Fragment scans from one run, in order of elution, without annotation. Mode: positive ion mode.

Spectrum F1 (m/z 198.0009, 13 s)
m/e	Rel. Int.
198.001	34
179.990	4
176.014	9
175.985	2
174.985	100
158.003	16
156.974	5
125.003	34
120.981	3
106.992	11
102.971	6
97.008	6
90.977	3
84.960	25

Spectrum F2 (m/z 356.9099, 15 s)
m/e	Rel. Int.
338.869	3
320.859	5
288.922	25
220.935	65
90.977	100
80.948	3

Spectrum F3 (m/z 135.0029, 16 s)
m/e	Rel. Int.
135.003	4
128.019	9
125.987	2
122.019	40
120.981	15
120.024	35
113.019	14
111.023	27
107.049	3
105.004	3
102.970	29
102.092	2
102.013	3
100.024	4
99.003	5
97.008	28
92.949	3
88.022	6
86.097	5
84.960	100
78.997	3
76.928	6
74.931	11
74.024	3
58.066	3
56.965	9

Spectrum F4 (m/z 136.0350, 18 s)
m/e	Rel. Int.
136.035	31
133.980	5
128.019	4
126.955	2
122.019	100
120.981	4
120.024	3
113.019	43
111.023	3
102.970	6
99.003	13
97.008	11
91.054	5
84.960	22
78.997	2
76.928	8
56.965	3

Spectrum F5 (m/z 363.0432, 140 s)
m/e	Rel. Int.
363.044	58
357.945	3
354.063	14
353.060	100
344.053	4
335.048	27
317.038	10
250.938	3
232.928	6
231.997	3
226.050	17
208.039	21
204.953	3
198.055	4
180.045	3
84.960	3

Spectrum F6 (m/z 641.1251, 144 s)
m/e	Rel. Int.
613.131	20
419.968	6
381.052	19
371.070	100
363.045	41
353.059	64
335.049	22
208.041	8
158.840	4
145.057	4
58.089	4

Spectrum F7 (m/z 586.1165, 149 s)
m/e	Rel. Int.
315.998	6
314.995	22
272.035	7
271.032	100
156.012	82
116.028	3
108.044	12
92.050	4

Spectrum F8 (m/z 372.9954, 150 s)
m/e	Rel. Int.
363.010	28
346.002	11
345.000	100
326.989	4
315.781	3
290.012	5
272.002	4
105.879	3
101.042	2
91.929	3

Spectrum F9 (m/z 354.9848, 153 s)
m/e	Rel. Int.
345.000	100
326.989	9
308.901	9
290.012	18
272.286	4
272.001	18
266.083	5
58.996	4

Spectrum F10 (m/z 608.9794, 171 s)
m/e	Rel. Int.
412.349	8
378.995	14
377.000	15
360.986	69
359.990	10
358.989	100
156.012	12

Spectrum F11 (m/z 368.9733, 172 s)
m/e	Rel. Int.
359.992	5
358.989	100
340.978	11
290.361	3
243.210	3
147.117	4
142.912	2
110.844	3
109.102	3
95.086	3

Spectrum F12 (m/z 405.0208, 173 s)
m/e	Rel. Int.
377.000	21
359.991	6
358.989	100
340.979	11

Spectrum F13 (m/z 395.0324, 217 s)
m/e	Rel. Int.
395.033	4
386.053	9
385.049	100
370.026	11
368.042	5
367.039	56
352.016	4
349.027	6

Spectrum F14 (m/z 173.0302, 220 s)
m/e	Rel. Int.
150.014	100
149.941	3
148.977	13
132.102	3
132.004	18
130.967	5
130.039	3
125.961	3
122.019	65
107.951	3
99.003	10
97.008	2
86.097	9

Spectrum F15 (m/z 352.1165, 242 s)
m/e	Rel. Int.
352.116	100
90.977	7
75.095	5
51.932	5

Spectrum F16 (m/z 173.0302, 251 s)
m/e	Rel. Int.
150.014	100
149.940	3
148.977	12
132.102	3
132.004	15
130.966	4
130.039	3
125.961	3
122.019	59
99.003	11
86.097	11

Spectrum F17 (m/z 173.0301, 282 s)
m/e	Rel. Int.
173.031	3
150.014	100
149.940	3
148.977	10
132.102	3
132.004	16
130.967	3
130.039	4
125.961	3
122.019	63
99.003	11
97.008	2
86.097	9

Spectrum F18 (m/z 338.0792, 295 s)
m/e	Rel. Int.
338.079	100
320.089	12
237.809	5
218.031	6
167.978	6
72.026	4

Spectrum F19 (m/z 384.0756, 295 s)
m/e	Rel. Int.
384.076	100
346.095	18
334.096	12
328.085	15
316.086	27
310.074	3
292.087	3
286.108	3
268.098	4
224.286	2
147.159	2
110.955	2
84.081	2
50.029	2

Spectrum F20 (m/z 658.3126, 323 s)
m/e	Rel. Int.
315.142	4
314.138	44
287.110	4
286.107	59
269.100	8
268.097	100

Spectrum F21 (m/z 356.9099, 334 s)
m/e	Rel. Int.
288.921	18
268.174	5
250.749	4
220.935	50
217.267	4
190.995	4
168.844	3
142.181	4
122.053	4
90.977	100
51.979	3

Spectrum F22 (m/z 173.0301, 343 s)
m/e	Rel. Int.
173.030	3
150.014	100
149.941	6
148.977	13
132.102	5
132.004	15
130.967	6
130.039	5
125.961	3
122.019	60
107.950	3
99.003	11
97.008	3
86.097	15

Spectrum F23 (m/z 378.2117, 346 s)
m/e	Rel. Int.
338.108	15
337.104	100
336.120	24
202.858	5
62.061	4

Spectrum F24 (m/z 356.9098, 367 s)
m/e	Rel. Int.
344.823	3
288.923	21
282.282	3
237.106	3
220.935	63
90.977	100
80.948	3
80.032	2

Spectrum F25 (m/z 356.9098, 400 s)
m/e	Rel. Int.
310.144	4
309.905	3
288.921	19
237.037	3
231.968	2
225.977	3
220.935	60
176.051	2
158.965	3
129.100	2
104.119	2
90.977	100
55.970	2

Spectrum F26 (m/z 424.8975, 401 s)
m/e	Rel. Int.
410.181	3
353.438	3
288.922	27
220.935	57
90.977	100
84.884	3

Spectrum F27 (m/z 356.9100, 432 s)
m/e	Rel. Int.
309.902	3
288.922	19
220.935	56
201.849	2
90.977	100

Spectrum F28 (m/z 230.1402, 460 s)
m/e	Rel. Int.
230.140	100
184.889	27
166.932	4
165.963	33
148.087	9
138.107	5
136.961	5
121.973	21
120.966	5
118.950	10
80.948	6
66.012	4
52.054	3

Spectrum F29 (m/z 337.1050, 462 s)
m/e	Rel. Int.
324.279	22
265.799	21
225.226	20
215.054	19
196.953	18
184.889	100
80.948	21

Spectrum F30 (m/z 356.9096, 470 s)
m/e	Rel. Int.
322.081	5
312.242	5
310.901	6
309.898	6
288.921	22
220.935	64
119.087	5
90.977	100

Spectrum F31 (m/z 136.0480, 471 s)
m/e	Rel. Int.
136.049	100
109.076	34
91.054	36
71.029	28
63.947	18

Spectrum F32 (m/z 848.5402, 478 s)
m/e	Rel. Int.
780.549	13
721.485	3
597.484	20
540.108	4
418.483	3
272.328	3
184.074	10
163.812	3
146.982	100
109.101	3
101.938	2
95.086	5
86.097	39
81.070	5
67.055	2
57.071	2

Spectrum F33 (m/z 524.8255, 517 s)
m/e	Rel. Int.
483.847	5
409.028	5
320.864	37
252.877	82
224.861	3
185.889	5
184.889	100
157.856	4
89.060	8
69.932	4
56.966	3

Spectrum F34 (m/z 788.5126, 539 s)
m/e	Rel. Int.
788.513	4
186.078	3
185.077	15
184.074	100
167.980	4
125.000	4
124.938	2
86.097	12
60.081	3

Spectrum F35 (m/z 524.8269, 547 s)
m/e	Rel. Int.
320.864	43
252.877	76
190.093	4
185.890	6
184.889	100
150.901	4
99.075	4
75.918	3
61.988	3
59.027	3
56.060	3

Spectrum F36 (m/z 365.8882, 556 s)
m/e	Rel. Int.
319.269	5
298.953	6
281.194	7
218.850	5
197.973	6
184.889	29
129.988	100
91.928	7
90.977	22
69.897	4
62.982	22
